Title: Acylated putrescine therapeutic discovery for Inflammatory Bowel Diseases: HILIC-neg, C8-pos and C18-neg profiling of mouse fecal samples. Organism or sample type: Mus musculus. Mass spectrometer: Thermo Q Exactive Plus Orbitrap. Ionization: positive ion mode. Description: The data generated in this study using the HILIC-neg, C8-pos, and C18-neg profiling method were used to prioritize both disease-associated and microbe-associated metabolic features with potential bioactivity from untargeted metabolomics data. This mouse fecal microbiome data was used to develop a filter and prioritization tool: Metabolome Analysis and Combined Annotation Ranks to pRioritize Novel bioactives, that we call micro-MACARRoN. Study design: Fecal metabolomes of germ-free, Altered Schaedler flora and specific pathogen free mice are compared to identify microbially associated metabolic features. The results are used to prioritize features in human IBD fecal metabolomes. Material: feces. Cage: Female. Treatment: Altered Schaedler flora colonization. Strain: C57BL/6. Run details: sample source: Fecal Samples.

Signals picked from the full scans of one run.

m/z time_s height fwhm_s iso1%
238.067 29 3.3e5 14 -
237.074 29 7.7e5 14 -
449.153 33 8.6e5 14 23
251.160 34 4.9e5 2 11
274.139 34 2.5e5 2 12
252.045 34 4.8e5 15 11
297.107 34 4.7e5 2 13
294.167 34 2.6e5 2 10
510.179 34 2.4e5 1 21
392.178 34 2.2e5 2 17
348.126 34 4.0e5 1 14
399.156 34 2.0e5 1 21
246.095 34 9.6e5 6 9
244.140 34 4.2e5 2 9
464.187 34 4.1e5 3 21
357.249 34 3.0e5 4 17
262.068 34 2.5e5 2 -
309.165 34 2.4e5 6 14
346.089 35 5.8e5 2 -
226.951 35 2.5e5 2 -
259.069 35 1.9e5 2 -
266.159 35 4.8e5 5 12
319.161 35 4.0e5 5 -
491.247 35 2.5e5 3 26
527.158 36 6.8e5 6 21
258.156 36 2.2e5 5 10
330.116 36 9.3e5 6 -
522.203 36 7.6e5 4 21
222.019 36 7.3e5 4 -
228.146 36 4.3e5 4 -
227.079 36 3.9e5 4 -
243.095 36 3.8e5 7 17
301.150 36 3.7e5 6 11
328.079 36 2.3e5 4 -
236.149 36 7.5e5 6 -
325.113 36 2.8e5 5 -
258.131 36 2.2e5 3 -
530.151 36 2.0e5 5 -
327.116 37 8.7e5 5 -
342.139 37 8.6e5 5 14
312.105 37 7.5e5 3 12
305.134 37 4.0e5 4 -
314.121 37 2.3e5 5 -
266.095 37 1.8e5 4 -
267.134 37 9.0e5 6 17
354.155 37 4.0e5 4 18
264.144 37 3.9e5 8 -
274.092 37 3.6e5 5 -
333.144 37 3.3e5 7 -
303.119 37 3.2e5 5 -
303.155 37 3.1e5 10 -
313.176 37 3.0e5 6 29
393.169 37 2.2e5 3 40
283.165 37 2.1e5 6 -
305.084 37 2.1e5 5 -
341.111 37 1.8e5 5 -
235.119 37 1.0e6 5 12
317.149 37 4.8e5 6 -
511.292 37 4.6e5 6 33
325.137 37 4.5e5 5 -
269.149 37 4.3e5 7 -
368.218 37 4.0e5 8 -
356.218 37 3.8e5 6 18
258.110 37 3.7e5 5 -
312.125 37 3.2e5 4 -
299.160 37 2.7e5 8 -
240.123 37 2.5e5 8 -
294.181 37 2.5e5 8 -
396.213 37 2.2e5 7 -
237.160 37 2.2e5 7 -
237.134 37 1.9e5 5 -
271.140 37 4.7e5 7 -
494.210 37 3.7e5 5 -
287.143 37 3.4e5 5 -
281.186 37 3.3e5 5 -
266.186 37 3.1e5 5 -
334.176 37 2.6e5 8 -
304.165 37 2.4e5 6 -
398.228 38 7.7e5 5 22
539.323 38 6.6e5 3 37
289.139 38 5.8e5 8 -
280.091 38 3.0e5 5 -
327.095 38 2.8e5 5 -
470.187 38 1.9e5 3 -
230.139 38 1.8e5 6 -
460.221 38 1.0e6 3 26
228.084 38 3.2e5 5 -
291.134 38 3.0e5 8 -
233.063 38 1.8e5 5 -
260.053 38 3.8e5 5 -
293.084 38 2.2e5 5 -
226.155 39 4.6e5 5 -
335.095 39 2.6e5 5 -
320.171 39 3.2e5 5 -
252.084 40 3.5e5 4 -
269.112 40 3.1e5 7 -
286.069 40 2.7e5 3 -
256.177 40 7.0e5 4 -
295.126 40 5.7e5 4 15
437.126 40 4.5e5 5 -
248.100 40 4.3e5 2 -
234.085 40 2.7e5 3 -
365.105 40 2.4e5 5 -
293.111 40 2.3e5 4 -
307.127 40 1.9e5 1 -
284.197 40 3.8e5 4 -
479.159 41 3.2e5 6 -
334.093 41 3.1e5 9 -
249.085 41 3.0e5 3 -
226.119 41 2.2e5 6 -
230.102 41 7.6e5 6 -
500.250 41 7.5e5 3 27
361.172 41 4.2e5 4 -
322.176 41 3.3e5 4 -
300.144 41 3.1e5 10 -
346.137 41 2.5e5 4 -
335.171 41 2.5e5 4 -
330.155 41 2.3e5 8 -
300.202 41 2.3e5 5 -
238.107 41 2.2e5 9 -
618.238 41 2.0e5 3 -
628.384 41 1.8e5 1 -
448.205 41 8.8e5 5 -
322.213 41 8.1e5 4 -
276.108 41 4.8e5 4 -
334.213 41 3.9e5 4 -
307.165 41 3.6e5 8 -
319.202 41 3.5e5 3 -
264.217 41 3.3e5 3 -
298.090 41 3.3e5 5 -
296.160 41 3.3e5 4 -
306.181 41 3.1e5 4 -
380.218 41 3.1e5 3 -
337.176 41 2.9e5 8 -
316.150 41 2.8e5 3 -
257.100 41 2.6e5 9 -
235.144 41 2.6e5 4 -
259.129 41 2.2e5 8 -
271.129 41 2.1e5 4 -
293.186 41 2.0e5 2 -
229.105 41 1.9e5 5 -
518.297 41 1.9e5 3 -
249.160 41 1.9e5 4 -
351.176 41 1.8e5 4 -
228.123 41 1.8e5 1 -
271.196 41 1.8e5 5 -
476.307 41 7.8e5 3 24
281.150 41 7.4e5 8 -
304.150 41 5.5e5 4 -
255.134 41 4.5e5 10 -
344.228 41 4.4e5 3 -
335.160 41 4.2e5 4 -
366.202 41 3.0e5 4 -
309.144 41 2.7e5 5 -
302.207 41 2.7e5 3 -
261.144 41 2.6e5 3 -
283.128 41 2.5e5 3 -
474.292 41 2.5e5 3 -
379.249 41 2.4e5 2 -
526.288 41 2.3e5 3 -
270.134 41 2.3e5 5 -
308.160 41 2.2e5 4 -
265.191 41 2.1e5 3 -
283.108 41 2.0e5 3 -
342.155 41 2.0e5 5 -
290.123 41 1.9e5 9 -
282.134 41 1.8e5 2 -
377.171 41 1.8e5 5 -
423.274 41 1.8e5 2 -
407.229 42 9.3e5 3 20
359.164 42 8.9e5 3 29
324.155 42 7.5e5 3 -
294.155 42 7.1e5 3 -
269.132 42 6.1e5 3 -
362.208 42 5.9e5 3 -
388.254 42 5.6e5 3 -
535.276 42 4.4e5 3 -
358.197 42 4.3e5 3 -
350.207 42 4.3e5 5 -
311.160 42 4.0e5 4 -
332.197 42 3.8e5 3 -
229.118 42 3.7e5 3 -
295.165 42 3.7e5 7 -
446.260 42 3.7e5 4 -
365.192 42 3.5e5 3 -
253.155 42 3.5e5 4 -
294.101 42 3.4e5 7 -
397.208 42 3.3e5 3 -
414.202 42 3.3e5 4 -
344.181 42 3.2e5 3 -
377.192 42 3.2e5 3 -
606.370 42 3.1e5 3 -
237.123 42 3.0e5 4 -
245.186 42 3.0e5 3 -
348.155 42 3.0e5 4 -
283.175 42 2.9e5 3 -
394.197 42 2.9e5 3 -
448.154 42 2.9e5 3 -
263.103 42 2.7e5 1 -
349.139 42 2.7e5 4 -
